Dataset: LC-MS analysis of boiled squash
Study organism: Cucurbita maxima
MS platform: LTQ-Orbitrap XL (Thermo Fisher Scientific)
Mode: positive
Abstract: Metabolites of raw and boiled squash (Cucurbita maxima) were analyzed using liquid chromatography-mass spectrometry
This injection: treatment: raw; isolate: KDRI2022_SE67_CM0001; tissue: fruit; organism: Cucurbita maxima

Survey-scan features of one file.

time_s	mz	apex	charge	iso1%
412	425.176	2.4e5	1	15
412	638.250	1.5e5	-	-
412	632.287	1.5e5	-	-
412	255.107	1.2e5	-	-
412	631.148	8.5e4	-	-
412	167.091	8.2e4	-	-
412	929.346	8.2e4	-	-
412	625.185	8.1e4	-	-
412	235.175	7.9e4	-	-
414	130.086	6.2e5	-	-
414	1026.372	3.2e5	1	36
414	1206.436	3.2e5	1	57
414	885.249	2.1e5	1	31
414	892.351	1.7e5	1	37
414	847.293	1.4e5	-	-
414	547.145	1.2e5	-	-
414	390.160	1.1e5	-	-
414	373.134	1.1e5	-	-
414	385.092	1.1e5	-	-
414	527.158	1.0e5	-	-
414	1047.302	9.0e4	-	-
414	1368.489	8.4e4	-	-
414	308.134	7.3e4	-	-
415	242.087	5.3e5	-	-
415	160.097	1.3e5	-	-
415	370.083	8.4e4	-	-
415	235.185	8.2e4	-	-
415	451.109	7.3e4	-	-
417	270.118	3.2e5	1	11
417	263.016	2.8e5	-	-
417	176.092	2.1e5	-	-
417	189.039	1.5e5	-	-
417	367.081	1.5e5	-	-
417	224.076	1.5e5	-	-
417	207.050	9.5e4	-	-
417	271.042	8.3e4	-	-
419	605.204	6.9e5	1	19
419	144.102	6.6e5	-	-
419	358.171	3.1e5	1	16
419	158.003	2.4e5	-	-
419	126.066	2.3e5	-	-
419	351.069	1.9e5	-	-
419	295.102	1.7e5	-	-
419	767.257	1.6e5	-	-
419	577.967	1.3e5	-	-
419	1139.652	9.8e4	1	67
419	373.047	9.5e4	-	-
419	323.145	8.9e4	-	-
419	464.197	8.3e4	-	-
419	947.320	7.4e4	-	-
420	517.224	5.8e5	1	19
420	372.545	5.1e5	-	-
420	224.059	4.5e5	1	17
420	679.277	1.8e5	1	33
420	487.213	1.8e5	-	-
420	566.175	1.5e5	-	-
420	1086.200	1.0e5	-	-
420	742.035	7.9e4	-	-
422	580.154	4.3e5	1	19
422	445.193	1.8e5	-	-
422	165.076	1.2e5	-	-
422	129.102	1.1e5	-	-
422	112.076	1.1e5	-	-
422	415.102	1.0e5	-	-
422	358.161	1.0e5	-	-
422	346.161	8.6e4	-	-
422	473.234	8.5e4	-	-
423	445.113	4.1e5	-	-
423	277.103	3.6e5	-	-
423	233.063	3.1e5	-	-
423	286.113	2.9e5	-	-
423	385.134	2.2e5	-	-
423	490.177	2.1e5	1	20
423	175.060	1.7e5	-	-
423	475.074	1.6e5	-	-
423	355.123	1.2e5	-	-
423	281.045	1.0e5	-	-
423	742.207	8.4e4	-	-
423	136.043	7.5e4	-	-
425	734.283	6.9e5	-	-
425	572.230	4.8e5	1	20
425	283.150	3.1e5	-	-
425	484.116	3.1e5	-	-
425	206.102	2.8e5	-	-
425	276.048	2.4e5	-	-
425	324.165	2.2e5	-	-
425	404.140	2.0e5	-	-
425	178.071	1.8e5	-	-
425	242.562	1.0e5	-	-
425	212.104	9.7e4	-	-
425	742.261	8.0e4	-	-
426	492.192	6.5e5	-	-
426	471.208	4.3e5	-	-
426	348.140	3.5e5	-	-
426	187.108	3.0e5	-	-
426	230.096	2.1e5	-	-
426	325.043	1.8e5	-	-
426	520.223	1.4e5	-	-
426	222.061	1.2e5	-	-
426	513.122	1.1e5	-	-
426	276.119	1.0e5	-	-
426	323.097	9.0e4	-	-
426	314.108	8.4e4	-	-
428	592.245	7.2e5	1	24
428	217.118	6.6e5	-	-
428	599.204	6.4e5	-	-
428	384.150	6.4e5	1	11
428	263.124	6.2e5	-	-
428	669.173	6.2e5	-	-
428	137.081	5.8e5	-	-
428	299.133	5.7e5	1	14
428	376.146	5.4e5	-	-
428	220.118	4.9e5	-	-
428	661.170	4.9e5	-	-
428	162.076	4.6e5	-	-
428	226.082	4.5e5	-	-
428	238.103	4.4e5	-	-
428	537.239	4.3e5	-	-
428	192.050	3.6e5	-	-
428	624.234	3.4e5	-	-
428	151.081	3.4e5	-	-
428	104.107	3.4e5	-	-
428	101.060	3.3e5	-	-
428	249.072	3.3e5	-	-
428	218.066	3.2e5	-	-
428	300.129	3.1e5	-	-
428	629.215	3.1e5	-	-
428	118.086	3.0e5	-	-
428	418.134	3.0e5	-	-
428	160.097	2.6e5	-	-
428	146.045	2.4e5	-	-
428	236.076	2.4e5	-	-
428	363.105	2.2e5	-	-
428	567.249	2.2e5	-	-
428	482.107	2.2e5	-	-
428	265.092	2.1e5	-	-
428	475.166	1.9e5	-	-
428	754.298	1.9e5	-	-
428	337.089	1.8e5	-	-
428	662.214	1.7e5	-	-
428	261.108	1.6e5	-	-
428	173.056	1.4e5	-	-
428	340.124	1.4e5	-	-
428	622.219	1.3e5	-	-
428	123.011	1.2e5	-	-
428	170.039	1.2e5	-	-
428	119.070	1.2e5	-	-
428	324.129	1.1e5	-	-
428	157.097	1.1e5	-	-
428	164.092	1.0e5	-	-
428	128.071	9.4e4	-	-
428	468.146	9.1e4	-	-
428	133.050	8.2e4	-	-
429	642.260	6.9e5	-	-
429	107.070	6.4e5	-	-
429	308.081	5.7e5	-	-
429	613.253	5.4e5	-	-
429	472.124	5.3e5	-	-
429	554.208	4.7e5	-	-
429	148.097	4.6e5	-	-
429	389.192	4.4e5	-	-
429	441.141	4.3e5	-	-
429	275.124	4.2e5	-	-
429	649.220	3.3e5	-	-
429	346.124	2.9e5	-	-
429	144.040	2.5e5	-	-
429	524.197	2.2e5	-	-
429	360.140	2.0e5	-	-
429	369.044	1.8e5	-	-
429	536.161	1.7e5	-	-
429	310.149	1.7e5	-	-
429	123.055	1.5e5	-	-
429	218.102	7.4e4	-	-
429	190.107	7.3e4	-	-
431	398.202	5.2e5	1	14
431	686.250	5.0e5	1	26
431	478.141	3.5e5	-	-
431	428.213	1.7e5	-	-
431	131.083	1.3e5	-	-
431	331.205	9.5e4	-	-
431	373.553	9.2e4	-	-
432	148.060	3.7e5	-	-
432	456.171	2.2e5	-	-
432	472.202	1.9e5	-	-
432	328.160	1.6e5	-	-
432	407.202	1.2e5	-	-
432	382.090	9.6e4	-	-
434	386.202	6.6e5	1	17
434	416.212	2.8e5	-	-
434	233.113	2.2e5	-	-
434	448.167	2.2e5	-	-
434	280.139	2.0e5	-	-
434	119.083	1.2e5	-	-
434	245.113	1.1e5	-	-
434	622.255	9.2e4	-	-
434	197.048	7.6e4	-	-
435	349.135	3.9e5	1	16
435	204.123	1.2e5	-	-
435	298.150	9.0e4	-	-
435	191.116	8.3e4	-	-
435	342.139	8.0e4	-	-
435	179.064	7.6e4	-	-
438	309.087	1.4e5	-	-
438	235.185	8.6e4	-	-
438	235.175	8.4e4	-	-
440	211.019	8.7e4	-	-
441	282.155	1.5e5	-	-
444	812.260	9.0e4	1	27
446	308.099	4.2e5	-	-
446	308.082	3.5e5	-	-
446	235.185	9.9e4	-	-
446	308.072	8.7e4	-	-
447	308.097	4.7e5	-	-
447	308.110	1.2e5	-	-
449	650.207	6.4e5	1	25
449	346.047	5.8e5	1	9
449	309.089	4.7e5	-	-
449	922.259	2.6e5	1	31
449	179.048	2.6e5	-	-
449	653.131	2.0e5	-	-
449	252.217	1.5e5	1	14
449	963.957	1.3e5	2	92
449	600.092	1.1e5	-	-
449	275.215	9.2e4	-	-
449	330.073	8.9e4	-	-
451	369.005	9.5e4	-	-
451	308.114	7.4e4	-	-
452	308.074	1.7e5	-	-
452	308.104	1.5e5	1	11
452	308.077	1.1e5	1	16
452	308.117	7.8e4	-	-
454	916.365	9.3e4	-	-
454	308.065	8.8e4	-	-
457	145.050	5.8e5	-	-
457	308.085	2.1e5	-	-
462	102.128	2.1e5	-	-
463	1146.754	4.5e5	-	-
463	294.264	1.5e5	-	-
465	339.050	1.8e5	-	-
466	369.011	9.1e4	-	-
468	145.050	5.1e5	-	-
468	130.159	1.4e5	-	-
468	240.180	7.6e4	-	-
471	100.112	8.8e4	-	-
473	189.087	1.1e5	-	-
477	145.050	5.6e5	-	-
480	1147.758	3.3e5	-	-
480	235.186	1.0e5	-	-
480	235.175	7.7e4	-	-
492	322.969	2.1e5	1	11
494	229.975	2.3e5	-	-
494	427.030	7.5e4	-	-
495	176.103	5.5e5	1	6
495	235.185	1.0e5	-	-
495	235.175	8.6e4	-	-
497	306.997	1.0e5	-	-
499	342.176	1.6e5	1	12
499	251.069	9.9e4	-	-
500	314.144	2.0e5	1	12
500	294.012	1.6e5	1	21
500	473.072	1.3e5	-	-
500	178.993	1.1e5	-	-
500	236.969	8.8e4	-	-
502	154.002	2.9e5	-	-
502	174.076	8.5e4	-	-
503	102.091	3.4e5	-	-
503	540.612	2.8e5	3	78
503	816.985	1.2e5	1	38
503	1148.761	1.1e5	-	-
505	470.144	1.6e5	1	16
507	192.087	1.4e5	-	-
508	204.992	2.9e5	1	6
508	814.988	1.2e5	1	32
510	284.170	2.7e5	1	12
510	256.129	1.5e5	1	9
512	158.003	5.1e5	-	-
512	369.187	1.2e5	1	17
512	335.019	8.2e4	1	20
517	162.076	9.1e4	-	-
518	145.050	5.8e5	-	-
530	158.003	6.9e5	-	-
531	146.980	8.0e4	-	-
533	247.003	7.2e4	-	-
536	144.982	1.9e5	-	-
536	133.032	9.3e4	-	-
538	288.029	8.5e4	-	-
539	141.018	1.5e5	-	-
546	133.032	1.5e5	-	-
549	189.980	1.3e5	-	-
549	235.186	1.1e5	1	17
549	235.175	1.1e5	-	-
553	145.050	4.4e5	-	-
554	818.412	1.1e5	-	-
554	182.985	1.1e5	-	-
558	133.032	1.8e5	-	-
558	148.953	1.1e5	-	-
568	235.175	9.8e4	-	-
569	251.034	9.2e4	-	-
572	132.004	8.9e4	-	-
572	753.066	7.3e4	1	39
574	314.181	2.2e5	1	17
574	286.149	1.0e5	-	-
576	141.959	1.8e5	-	-
579	235.175	8.0e4	-	-
581	133.032	4.1e5	1	4
581	127.039	3.0e5	-	-
582	104.053	1.3e5	-	-
584	235.185	1.1e5	1	16
585	204.027	1.2e5	-	-
585	250.050	7.3e4	-	-
589	310.087	2.5e5	-	-
594	124.039	2.4e5	1	4
597	186.131	1.2e5	-	-
604	372.545	2.1e5	2	23
604	744.083	1.2e5	1	25
606	158.003	7.2e5	-	-
606	145.050	4.1e5	-	-
608	150.077	7.1e5	1	10
609	146.117	2.3e5	-	-
609	238.103	1.0e5	-	-
611	189.123	4.4e5	-	-
611	169.035	2.6e5	1	19
611	148.097	1.2e5	-	-
611	263.124	1.1e5	-	-
611	307.079	7.7e4	-	-
612	146.092	6.9e5	-	-
612	269.123	5.6e5	1	11
612	356.119	5.0e5	-	-
612	177.039	4.3e5	-	-
612	302.135	3.6e5	-	-
612	348.070	3.4e5	-	-
612	384.150	2.0e5	-	-
612	263.087	1.8e5	-	-
612	339.092	1.7e5	-	-
612	107.070	1.7e5	-	-
612	607.208	1.7e5	1	27
612	280.139	1.5e5	-	-
612	624.234	1.4e5	-	-
614	646.176	7.3e5	-	-
614	674.215	7.1e5	-	-
614	179.048	6.1e5	-	-
614	480.139	5.8e5	-	-
614	612.250	5.0e5	-	-
614	233.113	4.0e5	-	-
614	251.070	3.6e5	-	-
614	303.155	3.5e5	-	-
614	914.292	3.3e5	-	-
614	488.143	2.7e5	-	-
614	376.146	2.7e5	1	12
614	592.245	2.5e5	-	-
614	275.124	1.6e5	-	-
614	245.113	1.5e5	-	-
614	220.118	1.2e5	-	-
614	963.957	1.1e5	2	69
614	176.092	1.1e5	-	-
614	151.056	1.1e5	-	-
614	599.204	1.1e5	-	-
614	189.087	8.8e4	-	-
614	136.062	8.6e4	-	-
614	233.059	8.0e4	-	-
616	606.217	5.8e5	1	19
616	332.562	4.2e5	2	20
616	448.185	2.8e5	-	-
616	389.192	2.7e5	-	-
616	642.260	2.3e5	-	-
616	282.155	1.8e5	-	-
616	218.102	1.3e5	-	-
617	316.160	6.5e5	1	12
617	124.039	3.2e5	-	-
617	344.191	2.9e5	1	15
617	299.134	2.6e5	-	-
617	101.060	1.9e5	-	-
617	137.081	1.6e5	-	-
617	351.151	8.6e4	-	-
617	144.040	7.9e4	-	-
617	500.118	7.8e4	-	-
617	235.186	7.7e4	-	-
619	102.091	4.0e5	-	-
619	238.074	1.8e5	-	-
620	212.008	1.4e5	-	-
620	906.429	9.4e4	-	-
627	129.018	3.6e5	-	-
627	437.973	1.3e5	-	-
627	906.931	9.9e4	2	57
627	139.003	8.2e4	-	-
629	349.135	5.0e5	1	14
629	247.129	9.7e4	-	-
629	248.032	7.7e4	-	-
629	102.055	7.3e4	-	-
630	378.061	1.1e5	1	13
630	144.066	1.0e5	-	-
630	196.091	7.3e4	-	-
632	219.134	2.5e5	1	10
633	173.056	1.0e5	-	-
635	224.078	1.5e5	-	-
635	235.186	7.3e4	-	-
635	299.954	7.3e4	-	-
636	438.980	5.4e5	-	-
636	446.974	1.4e5	-	-
636	615.035	1.2e5	1	22
